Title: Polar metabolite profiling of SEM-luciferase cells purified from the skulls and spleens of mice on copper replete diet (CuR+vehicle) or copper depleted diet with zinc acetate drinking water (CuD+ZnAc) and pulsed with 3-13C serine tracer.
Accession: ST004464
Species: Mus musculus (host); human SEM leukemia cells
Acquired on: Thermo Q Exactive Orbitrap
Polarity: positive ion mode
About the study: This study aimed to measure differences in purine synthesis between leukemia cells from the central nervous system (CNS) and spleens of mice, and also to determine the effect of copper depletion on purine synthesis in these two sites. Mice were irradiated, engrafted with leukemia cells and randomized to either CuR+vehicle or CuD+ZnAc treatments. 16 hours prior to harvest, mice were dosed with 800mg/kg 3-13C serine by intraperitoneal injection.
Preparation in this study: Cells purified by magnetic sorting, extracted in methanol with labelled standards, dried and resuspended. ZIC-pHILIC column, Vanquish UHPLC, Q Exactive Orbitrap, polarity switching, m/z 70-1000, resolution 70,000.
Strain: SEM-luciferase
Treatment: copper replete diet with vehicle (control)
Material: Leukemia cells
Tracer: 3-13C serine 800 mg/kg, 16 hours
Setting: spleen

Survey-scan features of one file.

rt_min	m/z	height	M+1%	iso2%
14.02	659.637	1.4e5	-	-
14.02	371.003	1.1e5	-	-
14.08	119.085	1.6e5	-	-
14.08	709.614	1.4e5	-	-
14.08	160.060	9.9e4	-	-
14.10	118.090	1.3e5	-	-
14.10	857.141	9.3e4	-	-
14.14	281.020	8.7e4	-	-
14.16	952.608	9.5e4	-	-
14.20	119.085	2.0e5	-	-
14.24	710.476	9.6e4	-	-
14.30	176.116	1.1e6	5	-
14.30	158.092	7.3e5	-	-
14.30	120.101	5.8e5	-	-
14.30	197.100	5.5e5	-	-
14.30	130.097	3.5e5	-	-
14.30	184.129	3.4e5	-	-
14.30	167.103	1.7e5	-	-
14.30	118.090	1.2e5	-	-
14.30	187.131	9.0e4	-	-
14.32	219.080	1.7e5	-	-
14.32	424.341	8.8e4	-	-
14.33	175.110	4.0e5	-	-
14.33	70.065	1.9e5	-	-
14.33	621.536	1.7e5	-	-
14.33	207.107	1.5e5	-	-
14.33	219.106	1.4e5	-	-
14.33	621.160	1.2e5	-	-
14.33	185.120	1.1e5	-	-
14.35	428.011	3.7e5	15	-
14.35	175.180	1.4e5	-	-
14.35	122.084	1.3e5	-	-
14.35	827.892	1.2e5	87	-
14.35	157.108	1.0e5	-	-
14.37	184.123	8.3e5	-	-
14.37	177.122	2.4e5	-	-
14.37	175.108	1.7e5	-	-
14.37	715.111	1.4e5	-	-
14.37	473.235	1.1e5	-	-
14.37	253.090	9.6e4	-	-
14.37	709.614	9.2e4	-	-
14.39	175.112	4.4e5	-	-
14.39	185.118	1.4e5	-	-
14.39	175.131	9.8e4	-	-
14.39	577.380	8.8e4	-	-
14.41	138.105	1.9e5	-	-
14.41	118.081	1.0e5	-	-
14.43	185.134	9.2e4	-	-
14.45	617.790	1.0e5	-	-
14.51	175.112	2.1e5	-	-
14.61	521.031	2.9e5	25	-
14.76	179.034	1.4e5	-	-
14.78	119.085	2.3e5	-	-
14.80	621.160	9.8e4	-	-
14.80	165.070	9.6e4	-	-
14.88	710.476	8.8e4	-	-
14.92	118.081	8.9e4	-	-
14.96	132.076	6.4e5	-	-
14.96	159.076	3.0e5	-	-
14.96	298.085	9.8e4	-	-
15.18	714.778	9.9e4	-	-
15.22	710.619	9.3e4	-	-
15.23	119.085	2.0e5	-	-
15.23	252.157	1.4e5	-	-
15.29	714.527	1.1e5	-	-
15.29	118.081	9.5e4	-	-
15.31	475.941	1.1e5	-	-
15.33	456.912	4.7e5	16	-
15.33	708.482	1.0e5	-	-
15.35	429.976	6.3e5	16	-
15.35	258.103	5.1e5	-	-
15.35	434.931	2.7e5	-	-
15.35	450.905	1.2e5	-	-
15.37	621.160	1.3e5	-	-
15.41	621.536	1.4e5	-	-
15.41	554.871	1.1e5	-	-
15.43	119.085	2.2e5	-	-
15.51	714.779	1.5e5	-	-
15.59	119.085	2.0e5	-	-
15.63	714.610	1.2e5	-	-
15.74	119.085	2.3e5	-	-
15.74	706.051	9.0e4	-	-
15.76	415.367	9.7e4	-	-
15.82	709.759	2.5e5	-	-
15.84	119.085	2.7e5	-	-
15.84	710.475	1.5e5	-	-
15.84	116.045	1.4e5	-	-
15.84	828.393	1.3e5	-	-
15.84	330.250	1.3e5	-	-
15.84	709.615	1.2e5	-	-
15.84	244.148	9.9e4	-	-
15.86	431.359	4.3e5	-	-
15.86	709.902	3.0e5	-	-
15.88	714.862	1.0e5	-	-
15.90	118.090	9.0e4	-	-
15.92	183.039	9.7e4	-	-
15.96	798.968	1.4e5	-	-
15.98	432.363	1.4e5	-	-
16.06	399.373	1.1e5	-	-
16.08	324.203	3.8e5	-	-
16.10	828.226	1.9e5	-	-
16.10	618.039	1.3e5	-	-
16.12	828.059	1.7e5	-	-
16.16	340.196	1.1e5	-	-
16.19	296.034	2.7e5	-	-
16.21	273.246	5.2e5	-	-
16.21	710.188	3.0e5	-	-
16.21	383.380	2.6e5	28	-
16.21	245.188	1.7e5	-	-
16.21	316.271	9.5e4	-	-
16.21	325.207	8.9e4	-	-
16.21	324.276	8.8e4	-	-
16.23	710.476	1.2e5	-	-
16.23	257.216	1.0e5	-	-
16.23	714.694	1.0e5	-	-
16.23	118.090	9.3e4	-	-
16.27	119.085	2.4e5	-	-
16.27	827.892	1.2e5	-	-
16.27	238.085	9.1e4	-	-
16.29	339.248	1.8e5	-	-
16.29	256.221	1.4e5	-	-
16.31	284.187	1.3e5	-	-
16.31	210.074	9.2e4	-	-
16.33	436.317	2.0e5	-	-
16.33	274.249	1.0e5	-	-
16.37	289.239	2.5e5	-	-
16.37	828.560	1.1e5	-	-
16.43	119.085	2.4e5	-	-
16.43	621.536	1.2e5	-	-
16.43	217.188	1.0e5	-	-
16.45	176.102	3.4e5	-	-
16.45	710.045	2.8e5	-	-
16.45	310.099	1.0e5	-	-
16.55	119.085	2.4e5	-	-
16.70	119.085	2.0e5	-	-
16.76	118.090	8.9e4	-	-
16.80	119.085	2.0e5	-	-
16.86	621.160	9.1e4	-	-
17.12	119.085	2.2e5	-	-
